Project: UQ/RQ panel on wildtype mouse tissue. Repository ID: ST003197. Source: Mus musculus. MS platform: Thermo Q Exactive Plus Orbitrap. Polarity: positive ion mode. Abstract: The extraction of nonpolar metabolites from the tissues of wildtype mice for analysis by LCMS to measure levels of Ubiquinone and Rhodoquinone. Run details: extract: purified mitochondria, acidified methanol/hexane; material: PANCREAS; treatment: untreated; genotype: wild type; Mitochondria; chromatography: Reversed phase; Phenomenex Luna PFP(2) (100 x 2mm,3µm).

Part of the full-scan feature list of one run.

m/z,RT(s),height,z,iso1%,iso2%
858.517,132,1.2e5,-,-,-
813.637,132,1.2e5,1,78,-
948.741,132,1.0e5,1,64,-
828.548,133,2.9e5,1,54,-
822.531,133,8.3e4,-,-,-
832.581,133,4.0e5,-,-,-
817.661,133,2.0e5,-,-,-
814.664,133,1.2e5,-,-,-
797.540,133,1.1e5,-,-,-
748.615,133,8.7e4,-,-,-
760.581,133,1.7e6,1,37,-
734.569,133,6.0e5,1,44,-
795.571,134,2.4e5,-,-,-
902.749,134,8.7e4,-,-,-
828.526,135,1.1e5,-,-,-
813.546,136,1.1e5,-,-,-
812.542,141,2.2e5,-,-,-
813.527,142,1.2e5,-,-,-
839.545,144,8.6e4,-,-,-
812.520,145,2.3e5,-,-,-
838.540,148,2.9e5,-,-,-
813.544,152,1.1e5,-,-,-
790.554,154,6.1e5,-,-,-
764.621,155,1.6e5,-,-,-
833.581,157,9.2e4,-,-,-
901.744,158,2.6e5,-,-,-
838.632,158,1.4e5,-,-,-
812.609,158,3.1e5,-,-,-
826.570,158,8.1e4,-,-,-
830.564,158,2.5e5,-,-,-
926.755,158,1.4e5,-,-,-
900.740,158,4.3e5,-,-,-
805.553,158,2.1e5,-,-,-
802.532,158,6.6e5,-,-,-
620.504,158,3.1e5,-,-,-
922.721,159,1.5e5,1,66,-
832.583,159,2.0e5,-,-,-
831.566,159,1.3e5,-,-,-
619.499,159,7.4e5,-,-,-
803.535,159,3.4e5,-,-,-
874.728,159,8.6e4,-,-,-
811.600,159,8.0e5,-,-,-
804.548,159,4.8e5,-,-,-
828.548,159,2.0e5,-,-,-
835.609,159,8.3e4,-,-,-
796.555,159,1.4e5,-,-,-
927.758,159,8.7e4,-,-,-
816.658,161,3.6e5,-,-,-
814.660,161,1.3e5,-,-,-
748.634,161,8.8e4,-,-,-
752.559,163,1.8e6,-,-,-
838.535,165,2.6e5,-,-,-
790.537,166,6.6e5,-,-,-
812.540,166,2.1e5,-,-,-
630.550,166,1.1e5,-,-,-
839.536,166,8.3e4,-,-,-
838.549,169,2.1e5,-,-,-
814.663,170,1.2e5,-,-,-
902.747,170,8.0e4,-,-,-
797.519,171,9.3e4,-,-,-
784.583,172,3.1e6,1,47,-
835.604,172,1.2e5,-,-,-
818.554,172,8.0e4,-,-,-
782.566,172,2.4e6,1,42,-
798.529,172,1.3e5,-,-,-
809.585,172,6.1e5,-,-,-
839.648,172,1.8e5,-,-,-
896.707,172,8.1e4,-,-,-
672.533,172,3.5e5,1,25,5
800.551,172,1.1e5,-,-,-
822.528,172,9.4e4,1,49,-
774.534,173,4.2e5,1,49,-
805.553,173,3.9e5,-,-,-
922.722,173,3.3e5,-,-,-
796.540,173,2.2e5,-,-,-
803.537,173,7.0e5,-,-,-
757.555,173,3.0e5,-,-,-
826.569,173,1.4e5,-,-,-
607.484,173,8.7e4,-,-,-
811.600,173,1.4e6,-,-,-
856.588,173,1.0e5,-,-,-
828.550,173,4.2e5,1,54,-
834.602,173,2.9e5,-,-,-
948.741,173,1.1e5,-,-,-
671.530,173,7.6e5,-,-,-
630.509,173,1.2e5,-,-,-
648.514,173,1.0e5,-,-,-
812.621,173,5.3e5,1,22,-
923.726,173,2.0e5,-,-,-
797.514,173,1.2e5,-,-,-
780.552,173,5.8e6,1,48,-
810.597,173,3.0e6,-,-,-
806.566,173,2.1e6,1,49,-
808.581,173,1.4e6,-,-,-
802.533,173,1.3e6,-,-,-
804.548,173,8.9e5,-,-,-
790.551,173,6.9e5,-,-,-
756.553,173,6.6e5,-,-,-
830.564,173,4.4e5,1,48,-
832.581,173,4.1e5,1,45,-
838.628,173,3.1e5,-,-,-
748.613,174,8.4e4,-,-,-
814.663,174,1.0e5,-,-,-
813.642,175,8.6e4,-,-,-
748.635,175,8.5e4,-,-,-
630.545,176,8.4e4,-,-,-
813.545,178,1.0e5,-,-,-
858.518,179,1.1e5,-,-,-
812.544,186,2.1e5,-,-,-
813.528,188,1.2e5,-,-,-
812.522,228,2.3e5,-,-,-
839.548,228,9.1e4,-,-,-
606.551,230,8.6e4,1,25,-
790.546,231,7.5e5,-,-,-
812.540,231,2.3e5,1,54,-
818.584,231,9.1e4,-,-,-
838.544,232,3.3e5,-,-,-
605.547,232,2.1e5,-,-,-
675.568,235,1.1e5,-,-,-
774.547,235,9.5e4,1,51,-
788.617,236,6.4e6,1,47,13
780.553,236,3.6e6,1,47,-
810.598,236,2.6e6,1,49,-
756.554,236,1.1e6,1,46,-
804.549,236,1.1e6,1,47,-
828.549,236,7.7e5,1,52,37
812.631,236,7.0e5,-,-,-
802.525,236,3.9e5,1,41,-
838.629,236,2.5e5,-,-,-
922.721,236,2.2e5,1,70,26
856.576,236,1.2e5,1,38,-
948.742,236,8.4e4,1,49,-
858.505,236,8.3e4,-,-,-
758.569,237,8.4e6,1,48,-
784.583,237,5.6e6,1,45,-
806.568,237,5.1e6,1,52,-
760.582,237,3.2e6,1,40,-
762.602,237,3.1e6,1,46,13
786.598,237,2.5e6,1,41,-
734.569,237,1.1e6,1,47,11
816.650,237,1.0e6,1,50,14
834.600,237,5.9e5,1,49,-
832.582,237,5.3e5,1,57,-
814.643,237,3.6e5,-,-,-
902.746,237,2.7e5,-,-,-
748.631,237,2.4e5,1,42,-
815.685,237,1.6e5,-,-,-
779.573,237,1.6e5,-,-,-
843.674,237,1.2e5,1,42,-
884.745,237,9.3e4,-,-,-
926.756,237,5.0e5,-,-,-
822.607,237,1.7e5,-,-,-
765.574,237,1.2e5,-,-,-
630.551,237,1.2e5,-,-,-
774.621,237,1.2e5,-,-,-
720.569,237,1.0e5,1,36,-
791.567,238,2.8e5,-,-,-
732.553,238,2.1e5,-,-,-
770.569,239,2.9e6,1,47,17
753.563,239,8.9e5,1,37,-
728.559,239,6.4e5,1,46,28
702.544,239,5.3e5,1,46,23
838.550,239,2.7e5,-,-,-
765.563,240,1.0e5,-,-,-
733.560,240,1.0e5,-,-,-
782.569,240,7.4e6,1,48,-
900.741,240,1.5e6,1,59,-
796.585,240,3.5e5,1,45,-
778.573,240,3.5e5,1,44,-
927.759,240,3.0e5,1,39,-
874.728,240,3.0e5,1,57,19
813.643,240,1.9e5,-,-,-
747.579,240,1.5e5,-,-,-
952.771,240,1.3e5,-,-,-
742.548,240,1.3e5,1,49,-
886.754,240,1.2e5,1,56,27
755.569,241,9.5e4,-,-,-
740.526,241,9.0e4,1,40,-
738.503,243,1.9e5,1,47,-
812.510,244,2.0e5,1,52,24
628.196,246,2.1e6,1,60,45
634.453,246,1.3e5,-,-,-
678.479,246,1.2e5,1,43,-
813.500,246,1.2e5,-,-,-
600.470,247,8.2e4,-,-,-
648.388,248,3.5e5,1,46,-
716.543,248,1.3e5,1,51,-
688.518,248,1.0e5,1,48,-
635.469,248,8.0e4,-,-,-
722.508,248,1.3e5,1,47,-
676.412,248,1.1e5,-,-,-
906.551,248,9.9e4,1,60,-
610.618,249,9.0e4,1,43,-
614.480,249,8.7e4,1,54,-
672.523,249,1.6e5,1,43,-
648.482,249,1.1e5,2,63,-
628.499,250,1.8e5,1,28,-
708.491,250,1.4e5,-,-,-
700.550,250,8.8e4,-,-,-
631.362,251,1.3e5,1,35,-
706.528,251,1.2e5,-,-,-
686.537,251,1.1e5,-,-,-
935.571,251,9.7e4,-,-,-
642.510,251,1.2e5,-,-,-
612.503,252,8.2e4,1,39,-
681.485,252,8.2e4,-,-,-
641.367,254,2.7e5,1,35,-
620.436,254,1.5e5,-,-,-
856.517,254,1.2e5,-,-,-
660.422,254,6.0e5,-,-,-
685.394,254,2.3e5,1,36,-
702.215,255,2.2e6,1,66,53
632.395,255,1.4e6,1,43,-
615.369,255,1.0e6,1,44,10
607.391,255,4.8e5,1,41,-
735.549,255,1.2e5,2,70,-
677.505,255,1.1e5,2,69,-
707.024,255,8.8e4,-,-,-
764.562,256,1.0e5,2,68,-
623.383,256,8.5e4,-,-,-
603.967,257,1.2e5,1,18,-
690.527,258,3.3e5,2,77,-
661.509,258,2.9e5,2,71,-
632.485,258,2.3e5,2,71,-
962.633,258,2.1e5,1,57,24
603.456,258,1.7e5,1,41,-
656.512,258,8.7e4,-,-,-
720.049,259,2.5e5,2,60,-
710.481,259,1.1e5,-,-,-
682.456,259,4.6e5,-,-,-
710.488,259,3.2e5,-,-,-
619.411,260,4.2e5,-,-,-
647.421,260,3.3e5,-,-,-
748.567,260,3.1e5,2,75,-
615.370,260,2.3e5,1,41,-
636.442,260,8.7e4,-,-,-
719.548,260,3.3e5,-,-,-
777.589,260,2.7e5,1,66,-
695.444,261,8.6e5,-,-,-
712.469,261,7.9e5,-,-,-
740.499,261,3.8e5,1,43,-
752.523,261,1.4e5,-,-,-
629.496,261,1.1e5,1,58,-
714.466,261,1.0e5,-,-,-
651.469,261,9.8e4,-,-,-
679.450,262,5.2e6,1,48,12
696.473,262,2.3e6,1,47,-
724.506,262,1.3e6,1,50,-
701.429,262,7.1e5,-,-,-
806.605,262,2.3e5,2,78,-
766.513,262,1.2e5,-,-,-
611.363,262,1.0e5,-,-,-
776.233,262,1.5e6,1,74,61
778.091,262,2.3e5,2,78,-
835.631,263,1.5e5,2,94,-
864.652,264,1.1e5,2,83,-
627.420,266,9.9e4,-,-,-
710.456,267,2.6e5,-,-,-
711.444,267,1.4e5,-,-,-
665.456,267,8.9e4,-,-,-
647.424,267,3.4e6,1,46,-
726.484,267,5.5e5,-,-,-
623.386,267,2.7e5,1,45,22
698.446,267,9.8e4,-,-,-
649.405,268,2.1e6,1,44,11
694.461,268,4.8e5,-,-,-
722.495,268,1.8e5,1,52,-
614.623,268,1.4e5,1,26,-
612.611,268,2.4e5,1,49,-
666.428,268,2.3e5,1,48,-
680.609,270,1.0e5,-,-,-
638.572,270,8.2e4,-,-,-
850.253,270,9.3e5,1,85,73
639.382,270,2.6e5,-,-,-
612.607,270,1.7e5,-,-,-
624.591,270,1.2e5,1,55,-
846.656,270,9.8e4,-,-,-
652.579,270,8.4e4,-,-,-
888.639,271,4.3e5,1,57,20
738.487,271,3.1e5,1,43,-
712.469,271,2.8e5,1,55,-
672.539,271,1.9e5,1,56,-
721.457,271,1.7e5,-,-,-
730.560,271,1.2e5,1,59,-
798.653,271,1.1e5,1,78,57
694.615,271,9.5e4,-,-,-
861.618,271,9.2e4,1,47,-
743.438,271,8.8e4,1,59,-
608.526,272,1.3e6,1,42,-
684.556,272,1.1e6,1,51,63
658.540,272,7.2e5,1,57,-
613.481,272,5.6e5,1,46,13
768.539,272,4.6e5,-,-,-
740.498,272,3.1e5,-,-,-
816.637,272,2.2e5,1,64,35
832.661,272,2.1e5,-,-,-
717.424,272,1.5e5,1,39,-
695.445,272,1.4e5,-,-,-
781.538,272,1.2e5,-,-,-
776.560,272,1.2e5,-,-,-
893.576,272,1.0e5,-,-,-
634.542,272,5.0e6,1,45,11
617.515,272,4.1e6,1,43,11
639.496,272,1.8e6,1,43,16
679.527,272,1.4e6,-,-,-
782.568,272,1.1e6,1,50,41
674.576,272,7.4e5,1,48,13
788.619,272,7.2e5,1,50,17
758.571,272,7.1e5,1,56,-
744.559,272,5.9e5,1,50,28
830.637,272,5.5e5,1,55,-
770.568,272,4.5e5,1,48,-
691.513,272,4.2e5,-,-,-
762.598,272,3.7e5,1,41,-
760.581,272,3.6e5,1,46,-
689.508,272,3.4e5,1,49,-
667.528,272,3.4e5,-,-,-
657.529,272,3.3e5,-,-,-
655.467,272,3.3e5,-,-,-
900.748,272,3.1e5,1,64,-
835.585,272,2.9e5,1,54,-
752.551,272,2.8e5,-,-,-
601.520,272,2.5e5,1,27,-
603.536,272,2.3e5,-,-,-
668.522,272,1.7e5,-,-,-
810.689,272,1.6e5,-,-,-
959.795,272,1.4e5,-,-,-
615.581,272,1.3e5,1,46,-
734.557,272,1.2e5,-,-,-
766.659,272,1.1e5,-,-,-
926.767,272,1.1e5,1,79,-
757.627,272,1.1e5,-,-,-
814.651,272,1.0e5,-,-,-
749.515,272,1.0e5,1,69,-
699.591,272,9.7e4,-,-,-
778.560,272,9.6e4,-,-,-
817.467,272,9.5e4,1,43,-
812.642,272,9.5e4,-,-,-
815.662,272,9.1e4,-,-,-
620.534,272,9.0e4,-,-,-
874.733,272,8.7e4,1,76,-
729.573,272,8.6e4,-,-,-
813.644,272,8.3e4,-,-,-
607.393,273,2.2e6,1,43,9
652.450,273,5.9e5,1,43,-
660.552,273,5.3e5,1,46,-
807.554,273,3.0e5,-,-,-
786.593,273,2.8e5,1,59,-
937.813,273,2.5e5,1,60,-
705.523,273,2.4e5,-,-,-
780.542,273,1.4e5,-,-,-
662.571,273,1.2e5,-,-,-
706.514,273,1.2e5,-,-,-
810.581,273,9.5e4,-,-,-
842.671,273,8.2e4,-,-,-
624.420,273,8.6e5,1,43,-
700.575,273,5.2e5,1,52,-
802.598,273,3.6e5,1,61,38
714.590,273,3.1e5,1,56,-
644.492,273,2.3e5,-,-,-
772.595,273,1.7e5,1,61,-
812.510,273,1.6e5,1,49,-
844.651,273,1.1e5,1,67,-
712.585,273,9.0e4,-,-,-
954.844,273,8.9e4,-,-,-
794.696,273,8.4e4,-,-,-
750.657,273,8.0e4,1,59,105
641.473,274,2.1e5,-,-,-
610.617,274,1.8e5,1,44,-
680.612,274,1.1e5,1,46,-
679.450,275,4.7e5,-,-,-
696.476,275,4.4e5,1,45,-
623.387,275,2.3e5,-,-,-
724.509,275,1.8e5,-,-,-
621.411,275,1.6e5,1,46,-
661.439,276,1.1e5,-,-,-
647.460,276,1.9e6,1,47,11
939.827,276,3.6e5,1,61,20
604.542,276,1.2e5,-,-,-
961.804,277,2.4e5,1,58,21
618.583,277,2.2e5,-,-,-
692.515,277,2.1e5,1,56,-
600.573,277,1.2e5,-,-,-
640.574,277,1.1e5,-,-,-
960.777,277,8.1e4,-,-,-
644.599,278,1.0e6,1,45,12
666.578,278,3.4e5,1,45,-
804.606,278,1.3e5,-,-,-
626.589,278,7.9e5,1,47,13
614.548,278,2.8e5,-,-,-
809.566,278,2.1e5,1,65,-
662.599,278,9.4e4,-,-,-
636.557,279,3.8e5,-,-,-
641.512,279,3.3e5,1,51,-
719.538,279,1.5e5,-,-,-
647.420,280,1.7e5,-,-,-
916.750,280,9.9e4,1,62,-
618.569,280,1.5e5,-,-,-
778.692,280,9.3e4,-,-,-
924.270,281,3.0e5,1,77,77
